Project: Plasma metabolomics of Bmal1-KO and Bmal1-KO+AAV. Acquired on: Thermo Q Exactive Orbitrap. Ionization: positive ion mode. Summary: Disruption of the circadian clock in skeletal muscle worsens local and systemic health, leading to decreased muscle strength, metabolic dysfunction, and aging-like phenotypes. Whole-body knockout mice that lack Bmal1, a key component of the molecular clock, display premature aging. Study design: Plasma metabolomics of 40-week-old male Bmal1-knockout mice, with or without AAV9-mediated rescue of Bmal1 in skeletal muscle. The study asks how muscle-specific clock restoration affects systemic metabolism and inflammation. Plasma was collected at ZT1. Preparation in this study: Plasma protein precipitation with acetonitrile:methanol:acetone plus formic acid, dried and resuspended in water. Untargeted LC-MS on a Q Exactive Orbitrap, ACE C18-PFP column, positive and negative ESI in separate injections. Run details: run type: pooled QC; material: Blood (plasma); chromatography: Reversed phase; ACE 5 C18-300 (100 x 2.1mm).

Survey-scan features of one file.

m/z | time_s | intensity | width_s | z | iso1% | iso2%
224.110 | 469 | 4.9e5 | 2 | - | - | -
173.079 | 469 | 4.2e5 | 2 | - | - | -
229.091 | 469 | 2.9e5 | 3 | - | - | -
205.097 | 470 | 2.1e7 | 2 | 1 | 13 | -
188.070 | 470 | 9.3e6 | 2 | 1 | 12 | -
246.071 | 470 | 2.8e6 | 3 | 1 | 15 | 8
227.078 | 470 | 7.1e5 | 2 | 1 | 20 | -
221.153 | 470 | 2.4e5 | 4 | - | - | -
117.056 | 470 | 7.2e5 | 2 | - | - | -
437.206 | 470 | 4.8e5 | 3 | - | - | -
163.094 | 470 | 8.0e5 | 2 | - | - | -
143.039 | 470 | 4.2e5 | 8 | - | - | -
182.984 | 470 | 2.4e5 | 6 | - | - | -
130.966 | 471 | 5.1e5 | 71 | - | - | -
140.068 | 471 | 1.0e6 | 6 | 1 | 6 | -
90.526 | 471 | 9.8e5 | 276 | - | - | -
156.042 | 472 | 5.1e5 | 11 | 1 | 6 | 8
88.024 | 473 | 2.4e5 | 53 | - | - | -
388.253 | 475 | 3.1e5 | 3 | 1 | 16 | 3
130.159 | 481 | 5.5e5 | 4 | 1 | 8 | -
249.058 | 483 | 9.9e5 | 3 | 1 | 9 | 8
432.279 | 484 | 2.5e5 | 2 | 1 | 21 | 5
217.050 | 485 | 2.8e5 | 2 | 1 | 6 | 5
140.068 | 485 | 1.1e6 | 4 | 1 | 6 | -
198.106 | 486 | 3.3e7 | 2 | 1 | 8 | 1
122.547 | 495 | 2.5e5 | 1 | - | - | -
220.115 | 498 | 2.6e5 | 3 | 1 | 15 | -
217.097 | 499 | 2.5e5 | 2 | 1 | 14 | -
231.112 | 507 | 4.6e5 | 2 | 1 | 17 | -
137.132 | 514 | 5.5e5 | 4 | 1 | 10 | -
342.084 | 518 | 3.7e5 | 3 | 1 | 14 | 4
109.101 | 521 | 2.6e5 | 3 | 1 | 10 | -
134.044 | 524 | 8.2e6 | 3 | 1 | 4 | 1
256.078 | 524 | 1.4e6 | 3 | 1 | 11 | 1
178.034 | 524 | 1.2e6 | 3 | 1 | 5 | 1
116.034 | 524 | 9.2e5 | 3 | 1 | 5 | -
88.040 | 524 | 7.0e5 | 3 | 1 | 3 | -
132.029 | 524 | 5.4e5 | 3 | 1 | 5 | -
160.024 | 524 | 4.7e5 | 3 | 1 | 5 | -
149.521 | 524 | 2.7e5 | 2 | - | - | -
138.013 | 524 | 2.4e5 | 3 | - | - | -
111.020 | 534 | 4.2e5 | 72 | - | - | -
99.531 | 537 | 1.1e6 | 312 | - | - | -
185.114 | 540 | 8.3e5 | 3 | 1 | 8 | -
163.132 | 540 | 1.6e6 | 4 | 1 | 9 | 1
156.042 | 553 | 3.9e5 | 84 | - | - | -
111.020 | 560 | 4.3e5 | 73 | - | - | -
253.145 | 563 | 2.9e5 | 3 | 1 | 17 | -
171.149 | 573 | 7.1e5 | 4 | 1 | 11 | -
218.211 | 582 | 3.9e5 | 3 | 1 | 12 | -
141.091 | 585 | 3.9e5 | 6 | - | - | -
185.117 | 598 | 2.5e5 | 6 | - | - | -
155.106 | 614 | 3.1e5 | 5 | 1 | 11 | -
157.122 | 615 | 2.6e5 | 5 | 1 | 11 | -
171.137 | 626 | 4.8e5 | 4 | 1 | 10 | -
94.045 | 627 | 8.3e5 | 342 | - | - | -
122.547 | 627 | 4.7e5 | 1 | - | - | -
111.020 | 629 | 4.5e5 | 100 | - | - | -
299.109 | 641 | 5.2e5 | 3 | 1 | 13 | -
277.127 | 641 | 3.9e5 | 3 | 1 | 13 | 2
155.106 | 643 | 3.7e5 | 4 | 1 | 10 | -
244.190 | 644 | 4.7e5 | 3 | 1 | 14 | -
226.179 | 644 | 3.2e5 | 3 | 1 | 14 | -
201.148 | 656 | 2.8e5 | 3 | 1 | 12 | -
246.242 | 659 | 2.0e6 | 3 | 1 | 16 | 1
176.091 | 665 | 1.3e6 | 3 | 1 | 8 | 1
112.076 | 665 | 4.7e5 | 3 | 1 | 7 | -
130.086 | 665 | 7.1e6 | 3 | 1 | 6 | -
132.102 | 665 | 2.9e6 | 3 | 1 | 6 | -
158.081 | 665 | 3.3e5 | 3 | 1 | 8 | -
254.135 | 665 | 2.8e5 | 2 | 1 | 13 | -
86.097 | 665 | 2.5e5 | 3 | 1 | 6 | -
169.122 | 667 | 2.7e5 | 4 | 1 | 11 | -
331.247 | 668 | 3.0e5 | 3 | 1 | 22 | -
231.159 | 670 | 2.8e5 | 3 | 1 | 11 | -
331.247 | 675 | 4.4e5 | 3 | 1 | 21 | 3
192.138 | 677 | 3.2e5 | 3 | 1 | 14 | -
185.153 | 677 | 4.9e5 | 3 | 1 | 12 | -
181.085 | 679 | 3.0e5 | 3 | 1 | 11 | -
163.111 | 681 | 6.4e5 | 3 | 1 | 12 | -
250.177 | 690 | 3.4e5 | 14 | - | - | -
228.195 | 690 | 4.4e5 | 14 | 1 | 15 | -
158.154 | 692 | 3.3e6 | 3 | 1 | 10 | 1
228.232 | 692 | 3.6e5 | 3 | 1 | 14 | -
215.164 | 694 | 2.6e5 | 3 | 1 | 13 | -
279.093 | 698 | 5.2e5 | 3 | 1 | 20 | 3
245.174 | 700 | 2.9e5 | 3 | 1 | 13 | -
185.153 | 702 | 2.9e5 | 6 | 1 | 12 | -
137.132 | 708 | 4.6e5 | 4 | 1 | 12 | -
331.247 | 710 | 4.1e5 | 4 | 1 | 20 | 3
111.039 | 715 | 8.5e5 | 302 | - | - | -
199.169 | 722 | 4.5e5 | 4 | 1 | 14 | -
367.331 | 727 | 4.0e5 | 4 | 1 | 24 | 3
274.273 | 728 | 1.2e7 | 3 | 1 | 18 | 2
296.255 | 728 | 5.3e5 | 3 | 1 | 18 | -
157.122 | 729 | 2.9e5 | 4 | 1 | 11 | -
259.190 | 729 | 3.5e5 | 3 | 1 | 13 | -
139.111 | 729 | 3.2e5 | 10 | 1 | 10 | -
229.179 | 729 | 2.4e5 | 3 | 1 | 12 | -
102.034 | 730 | 1.7e6 | 234 | - | - | -
